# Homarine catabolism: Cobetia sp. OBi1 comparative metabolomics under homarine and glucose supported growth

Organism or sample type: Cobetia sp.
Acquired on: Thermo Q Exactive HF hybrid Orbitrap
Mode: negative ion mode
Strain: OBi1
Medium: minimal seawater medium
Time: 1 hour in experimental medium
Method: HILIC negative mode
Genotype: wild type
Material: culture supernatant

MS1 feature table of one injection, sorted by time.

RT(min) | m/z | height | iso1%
17.66 | 142.040 | 1.0e5 | -
17.66 | 146.055 | 1.0e5 | -
17.66 | 61.036 | 8.9e4 | -
17.66 | 241.085 | 8.3e4 | -
17.67 | 204.989 | 3.0e5 | 22
17.67 | 84.027 | 1.1e5 | -
17.67 | 116.034 | 9.6e4 | -
17.67 | 159.011 | 9.4e4 | -
17.69 | 102.019 | 7.7e4 | -
17.77 | 146.024 | 7.6e4 | -
17.78 | 65.997 | 3.8e5 | -
17.78 | 94.004 | 2.4e5 | -
17.81 | 168.041 | 6.4e4 | -
17.83 | 175.062 | 5.2e5 | -
17.83 | 108.019 | 4.1e5 | -
17.83 | 147.067 | 3.9e5 | -
17.83 | 149.046 | 3.8e5 | -
17.83 | 138.066 | 3.5e5 | -
17.83 | 177.078 | 3.1e5 | -
17.83 | 140.046 | 2.1e5 | -
17.83 | 139.051 | 2.1e5 | -
17.83 | 134.072 | 2.1e5 | -
17.83 | 150.030 | 2.0e5 | -
17.83 | 96.056 | 2.0e5 | -
17.83 | 135.056 | 1.9e5 | -
17.83 | 135.030 | 1.6e5 | -
17.83 | 98.035 | 1.4e5 | -
17.83 | 158.047 | 1.4e5 | -
17.83 | 104.024 | 1.4e5 | -
17.83 | 196.063 | 1.2e5 | -
17.83 | 180.078 | 1.2e5 | -
17.83 | 204.089 | 1.1e5 | -
17.83 | 182.057 | 1.1e5 | -
17.83 | 135.067 | 1.0e5 | -
17.83 | 162.030 | 1.0e5 | -
17.83 | 151.051 | 9.6e4 | -
17.83 | 177.041 | 9.2e4 | -
17.83 | 153.030 | 9.1e4 | -
17.83 | 141.030 | 9.0e4 | -
17.83 | 325.185 | 8.9e4 | -
17.83 | 176.057 | 7.8e4 | -
17.83 | 137.046 | 7.8e4 | -
17.83 | 198.023 | 7.6e4 | -
17.83 | 199.074 | 7.5e4 | -
17.83 | 85.040 | 7.2e4 | -
17.83 | 164.065 | 7.2e4 | -
17.83 | 229.084 | 6.6e4 | -
17.84 | 107.043 | 4.5e5 | -
17.84 | 160.051 | 2.7e5 | -
17.84 | 173.083 | 2.2e5 | -
17.84 | 161.046 | 2.2e5 | -
17.84 | 172.062 | 2.2e5 | -
17.84 | 133.040 | 2.1e5 | -
17.84 | 216.089 | 2.1e5 | -
17.84 | 61.115 | 2.1e5 | -
17.84 | 201.078 | 1.6e5 | -
17.84 | 199.062 | 1.5e5 | -
17.84 | 183.067 | 1.5e5 | -
17.84 | 188.057 | 1.4e5 | -
17.84 | 110.043 | 1.4e5 | -
17.84 | 169.051 | 1.2e5 | -
17.84 | 147.030 | 1.1e5 | -
17.84 | 254.920 | 1.0e5 | -
17.84 | 217.073 | 9.4e4 | -
17.84 | 115.029 | 8.1e4 | -
17.84 | 112.985 | 7.3e4 | -
17.86 | 235.122 | 9.0e4 | -
17.88 | 227.152 | 1.0e5 | -
17.88 | 168.077 | 7.4e4 | -
17.88 | 119.035 | 6.3e4 | -
17.89 | 174.067 | 1.4e5 | -
17.91 | 174.078 | 1.2e5 | -
17.91 | 224.930 | 1.2e5 | -
17.91 | 61.017 | 1.1e5 | -
17.91 | 290.903 | 7.6e4 | -
17.92 | 204.913 | 9.2e4 | -
17.92 | 227.156 | 7.0e4 | -
17.92 | 121.059 | 6.3e4 | -
17.94 | 151.062 | 1.4e5 | -
17.94 | 328.880 | 1.3e5 | -
17.94 | 185.010 | 9.8e4 | -
17.94 | 155.036 | 8.1e4 | -
17.94 | 71.013 | 8.0e4 | -
17.94 | 95.060 | 8.0e4 | -
17.94 | 149.054 | 7.6e4 | -
17.94 | 203.057 | 7.4e4 | -
17.94 | 137.054 | 6.2e4 | -
17.97 | 157.011 | 1.7e5 | -
17.97 | 164.046 | 1.7e5 | -
17.97 | 232.084 | 7.6e4 | -
17.99 | 93.008 | 3.7e5 | -
17.99 | 210.079 | 1.7e5 | -
17.99 | 120.019 | 1.4e5 | -
17.99 | 159.030 | 1.1e5 | -
17.99 | 172.051 | 8.1e4 | -
17.99 | 149.035 | 7.2e4 | -
18.00 | 314.887 | 6.3e4 | -
18.03 | 206.163 | 7.8e4 | -
18.05 | 99.008 | 7.7e4 | -
18.06 | 185.083 | 1.6e5 | -
